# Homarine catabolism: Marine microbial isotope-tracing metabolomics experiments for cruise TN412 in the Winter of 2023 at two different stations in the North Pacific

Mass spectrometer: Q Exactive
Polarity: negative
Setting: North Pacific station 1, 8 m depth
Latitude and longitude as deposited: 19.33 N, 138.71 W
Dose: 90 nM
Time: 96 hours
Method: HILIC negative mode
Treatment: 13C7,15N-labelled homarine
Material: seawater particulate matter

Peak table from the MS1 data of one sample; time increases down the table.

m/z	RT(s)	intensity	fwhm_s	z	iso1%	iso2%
105.045	445	2.6e4	6	-	-	-
61.027	446	6.4e4	9	-	-	-
251.032	446	3.3e4	21	-	-	-
90.027	450	5.8e4	26	-	-	-
221.154	450	2.9e4	10	-	-	-
214.080	452	1.5e5	41	-	-	-
146.024	453	5.0e4	29	-	-	-
114.935	453	4.9e4	12	-	-	-
90.970	455	9.2e4	34	-	-	-
61.010	455	4.3e4	8	-	-	-
336.328	456	4.7e4	11	-	-	-
105.045	456	3.2e4	5	-	-	-
107.049	456	3.7e4	44	-	-	-
68.013	456	3.7e4	7	-	-	-
157.012	456	3.6e4	12	-	-	-
194.940	456	2.2e4	7	-	-	-
123.901	457	2.8e4	12	-	-	-
226.918	458	3.4e4	16	-	-	-
239.113	458	2.7e4	24	-	-	-
61.027	461	7.3e4	27	-	-	-
167.054	461	3.3e4	14	-	-	-
123.055	462	4.9e4	11	-	-	-
96.008	462	3.7e4	13	-	-	-
134.894	464	1.9e5	4	-	-	-
130.086	464	1.0e5	17	-	-	-
96.959	464	9.8e4	8	-	-	-
312.012	464	6.5e4	29	-	-	-
136.891	464	5.9e4	7	-	-	-
129.055	464	4.6e4	36	-	-	-
112.985	464	4.2e4	17	-	-	-
101.023	464	3.8e4	42	-	-	-
114.935	465	6.1e4	17	-	-	-
80.916	465	5.3e4	31	-	-	-
377.983	465	5.0e4	6	-	-	-
82.960	465	4.0e4	18	-	-	-
146.024	465	3.8e4	36	-	-	-
107.035	466	1.5e5	12	-	-	-
132.056	466	1.5e5	8	-	-	-
120.056	466	8.0e4	8	-	-	-
148.051	466	4.6e4	10	-	-	-
283.630	466	4.2e4	40	-	-	-
109.040	467	1.4e5	9	-	-	-
145.051	467	6.5e4	10	-	-	-
92.024	467	6.4e4	23	-	-	-
82.040	467	6.2e4	10	-	-	-
105.045	467	5.7e4	8	-	-	-
65.997	467	4.1e4	6	-	-	-
221.155	467	3.2e4	8	-	-	-
65.013	468	8.5e4	49	-	-	-
61.027	468	6.7e4	18	-	-	-
130.040	468	5.4e4	7	-	-	-
95.024	468	4.3e4	10	-	-	-
87.008	468	4.3e4	27	-	-	-
163.061	468	3.5e4	22	-	-	-
228.070	468	3.2e4	10	-	-	-
128.034	468	2.6e4	6	-	-	-
355.099	469	4.2e4	28	-	-	-
157.012	469	4.4e4	19	-	-	-
61.037	471	3.7e4	6	-	-	-
219.175	472	3.4e4	6	-	-	-
123.979	473	2.9e4	13	-	-	-
116.934	474	3.0e4	11	-	-	-
168.050	475	1.5e5	117	-	-	-
473.283	475	2.9e4	12	-	-	-
144.975	477	3.0e4	28	-	-	-
336.328	478	3.1e4	18	-	-	-
165.040	478	2.4e4	10	-	-	-
88.987	480	2.0e5	171	-	-	-
109.941	480	2.8e4	7	-	-	-
114.935	481	3.9e4	20	-	-	-
80.916	481	3.4e4	5	-	-	-
115.003	481	3.0e4	10	-	-	-
129.055	482	2.8e4	4	-	-	-
178.072	483	1.3e5	14	-	-	-
61.004	483	5.9e4	10	-	-	-
161.045	483	4.0e4	15	-	-	-
219.175	483	2.5e4	5	-	-	-
214.081	485	1.6e5	46	-	-	-
170.101	485	3.5e4	9	-	-	-
99.925	485	2.8e4	16	-	-	-
84.008	486	9.3e4	109	-	-	-
339.905	486	6.4e4	14	-	-	-
159.066	486	2.2e4	5	-	-	-
116.071	487	1.3e5	14	-	-	-
107.049	487	3.2e4	30	-	-	-
169.098	488	2.1e5	131	-	-	-
114.935	488	4.8e4	21	-	-	-
215.083	488	2.3e4	9	-	-	-
96.959	489	1.7e5	5	-	-	-
112.985	489	4.0e4	24	-	-	-
221.155	489	3.0e4	24	-	-	-
61.027	490	7.2e4	28	-	-	-
78.918	490	4.2e4	9	-	-	-
283.630	490	3.9e4	7	-	-	-
226.914	490	2.8e4	6	-	-	-
123.980	490	2.7e4	6	-	-	-
293.176	491	5.1e4	24	-	-	-
130.086	491	4.4e4	16	-	-	-
101.060	492	1.6e5	374	-	-	-
145.051	492	8.4e4	5	-	-	-
82.040	492	7.7e4	6	-	-	-
82.029	492	7.7e4	9	-	-	-
92.024	492	6.0e4	20	-	-	-
377.143	492	5.4e4	48	-	-	-
134.035	492	5.2e4	7	-	-	-
121.051	492	4.5e4	6	-	-	-
120.056	492	4.4e4	23	-	-	-
118.040	492	4.2e4	15	-	-	-
171.067	492	4.0e4	12	-	-	-
163.061	492	3.7e4	22	-	-	-
101.023	492	3.3e4	4	-	-	-
150.067	492	3.3e4	11	-	-	-
105.045	493	4.4e4	17	-	-	-
94.992	494	4.3e4	65	-	-	-
239.113	495	3.3e4	45	-	-	-
72.992	495	2.6e4	6	-	-	-
134.894	496	2.4e5	6	-	-	-
96.959	496	1.5e5	6	-	-	-
154.087	496	3.6e4	10	-	-	-
173.957	497	2.4e4	11	-	-	-
377.983	498	3.3e4	6	-	-	-
272.019	499	8.4e4	13	-	-	-
251.032	500	3.2e4	14	-	-	-
162.042	501	7.6e4	14	-	-	-
85.998	502	2.0e5	4	-	-	-
96.959	502	2.0e5	4	-	-	-
156.943	502	6.0e4	32	-	-	-
150.016	502	4.5e4	12	-	-	-
87.008	502	4.5e4	61	-	-	-
112.985	502	4.3e4	20	-	-	-
107.035	502	1.3e5	5	-	-	-
78.918	502	4.0e4	17	-	-	-
199.170	504	5.1e4	43	-	-	-
144.957	504	3.9e4	6	-	-	-
129.031	505	1.2e5	12	-	-	-
146.973	505	2.9e4	8	-	-	-
133.051	506	5.1e4	23	-	-	-
85.999	507	2.2e5	6	-	-	-
105.988	507	7.1e4	5	-	-	-
134.048	507	7.1e4	12	-	-	-
209.969	507	4.3e4	16	-	-	-
61.017	508	1.5e5	19	-	-	-
126.986	508	8.2e4	20	-	-	-
159.029	508	7.8e4	23	-	-	-
114.935	508	3.7e4	19	-	-	-
219.175	509	3.8e4	23	-	-	-
336.080	509	3.6e4	6	-	-	-
222.915	509	2.8e4	13	-	-	-
228.070	509	2.3e4	10	-	-	-
226.913	510	3.4e4	20	-	-	-
140.071	510	2.8e4	8	-	-	-
267.074	511	4.8e4	17	-	-	-
194.939	512	3.3e4	19	-	-	-
157.086	513	3.0e4	7	-	-	-
109.005	514	1.2e5	6	-	-	-
129.055	514	3.2e4	12	-	-	-
212.877	515	3.9e4	28	-	-	-
154.087	515	3.3e4	8	-	-	-
215.010	516	2.7e4	20	-	-	-
115.003	517	3.1e4	13	-	-	-
61.002	518	2.3e5	5	-	-	-
78.966	518	3.2e4	10	-	-	-
61.036	518	9.2e4	7	-	-	-
79.956	518	7.1e4	27	-	-	-
133.032	519	2.3e4	8	-	-	-
95.979	520	1.4e5	62	-	-	-
61.027	520	7.8e4	18	-	-	-
226.912	520	2.9e4	16	-	-	-
164.035	521	5.0e4	26	-	-	-
211.278	522	4.2e4	37	-	-	-
123.982	522	2.3e4	10	-	-	-
148.113	524	3.7e4	7	-	-	-
170.996	526	1.1e5	160	-	-	-
123.056	526	4.6e4	4	-	-	-
238.128	526	3.1e4	9	-	-	-
154.087	526	2.7e4	6	-	-	-
83.024	527	1.8e5	5	-	-	-
109.040	527	1.3e5	5	-	-	-
107.035	527	1.0e5	10	-	-	-
91.029	527	9.5e4	6	-	-	-
65.013	527	7.8e4	12	-	-	-
92.024	527	6.4e4	6	-	-	-
68.013	527	6.1e4	12	-	-	-
82.040	527	5.1e4	5	-	-	-
86.024	527	4.9e4	20	-	-	-
214.081	528	1.7e5	48	-	-	-
61.017	528	1.4e5	8	-	-	-
180.052	528	9.0e4	11	-	-	-
250.037	528	6.8e4	11	-	-	-
61.002	529	2.3e5	8	-	-	-
96.976	529	1.1e5	112	-	-	-
146.024	529	4.6e4	72	-	-	-
377.143	529	4.4e4	12	-	-	-
61.026	529	4.1e4	14	-	-	-
157.012	529	3.8e4	21	-	-	-
129.055	529	2.8e4	12	-	-	-
293.176	531	4.1e4	53	-	-	-
71.013	531	3.9e4	11	-	-	-
123.937	531	2.5e4	12	-	-	-
116.934	531	2.2e4	8	-	-	-
